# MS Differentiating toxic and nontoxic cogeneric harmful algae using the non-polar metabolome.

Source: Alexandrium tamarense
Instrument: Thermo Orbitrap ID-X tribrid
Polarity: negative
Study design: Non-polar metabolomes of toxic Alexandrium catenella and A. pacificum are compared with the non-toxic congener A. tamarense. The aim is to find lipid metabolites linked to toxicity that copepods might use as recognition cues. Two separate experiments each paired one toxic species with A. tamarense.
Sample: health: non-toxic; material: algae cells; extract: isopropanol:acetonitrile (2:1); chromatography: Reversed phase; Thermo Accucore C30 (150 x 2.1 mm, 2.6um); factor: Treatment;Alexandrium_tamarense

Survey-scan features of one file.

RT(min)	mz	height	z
0.72	389.937	1.9e5	-
0.72	322.886	1.7e5	-
0.72	332.915	1.3e5	-
0.72	224.907	1.3e5	-
0.72	939.642	1.1e5	1
0.72	548.851	1.1e5	1
0.72	388.943	1.1e5	-
0.72	464.894	8.9e4	-
0.72	561.876	8.4e4	-
0.73	258.894	5.1e5	1
0.73	222.969	4.1e5	-
0.73	212.940	3.6e5	-
0.73	596.839	3.2e5	-
0.73	218.934	3.0e5	-
0.73	237.839	2.6e5	-
0.73	280.921	2.1e5	-
0.73	340.946	1.9e5	-
0.73	298.849	1.8e5	-
0.73	516.084	1.8e5	-
0.73	163.002	1.6e5	-
0.73	576.876	1.2e5	-
0.73	416.809	1.1e5	-
0.73	217.938	1.1e5	-
0.73	406.780	1.1e5	-
0.73	435.870	1.1e5	-
0.73	455.928	1.1e5	-
0.73	456.925	9.8e4	-
0.73	449.082	9.8e4	-
0.73	454.865	8.8e4	-
0.73	290.957	8.5e4	-
0.73	380.912	8.2e4	-
0.74	444.898	4.7e5	1
0.74	584.813	3.7e5	-
0.74	326.920	2.9e5	1
0.74	576.781	2.6e5	-
0.74	288.820	2.4e5	-
0.74	595.843	2.4e5	-
0.74	598.837	2.2e5	-
0.74	320.889	2.2e5	-
0.74	476.826	2.2e5	-
0.74	310.860	2.1e5	1
0.74	577.782	1.7e5	-
0.74	530.790	1.6e5	1
0.74	152.944	1.5e5	-
0.74	574.784	1.5e5	-
0.74	305.903	1.4e5	-
0.74	442.744	1.4e5	-
0.74	559.879	1.1e5	-
0.74	390.873	1.0e5	-
0.74	338.946	9.9e4	-
0.74	330.761	9.5e4	-
0.74	528.793	9.3e4	1
0.74	450.776	9.3e4	-
0.74	578.873	8.9e4	1
0.74	276.793	8.1e4	-
0.75	348.821	5.2e5	1
0.75	281.918	4.8e5	-
0.75	346.824	3.3e5	-
0.75	460.805	2.9e5	-
0.75	436.867	2.8e5	1
0.75	165.940	2.4e5	1
0.75	597.840	2.3e5	-
0.75	566.753	1.8e5	-
0.75	540.819	1.8e5	1
0.75	599.838	1.8e5	1
0.75	568.750	1.7e5	1
0.75	558.878	1.7e5	-
0.75	444.742	1.7e5	1
0.75	286.822	1.7e5	-
0.75	362.844	1.6e5	-
0.75	461.806	1.6e5	-
0.75	290.817	1.6e5	-
0.75	605.872	1.4e5	-
0.75	606.868	1.4e5	1
0.75	228.807	1.4e5	-
0.75	352.815	1.3e5	-
0.75	328.763	1.1e5	-
0.75	448.893	1.0e5	-
0.75	424.840	1.0e5	-
0.75	403.930	9.9e4	-
0.75	201.951	9.8e4	-
0.75	568.844	9.8e4	1
0.75	324.883	9.8e4	-
0.75	300.846	9.7e4	-
0.75	378.847	9.4e4	-
0.75	614.900	9.4e4	-
0.75	321.889	8.7e4	-
0.75	331.918	8.5e4	-
0.75	193.919	8.4e4	-
0.75	300.831	8.0e4	-
0.75	387.081	8.0e4	-
0.76	491.892	5.1e5	1
0.76	224.812	4.9e5	1
0.76	471.835	4.3e5	-
0.76	502.918	3.6e5	-
0.76	269.892	3.6e5	1
0.76	594.842	2.7e5	-
0.76	357.853	2.6e5	1
0.76	589.809	2.6e5	1
0.76	452.773	2.6e5	1
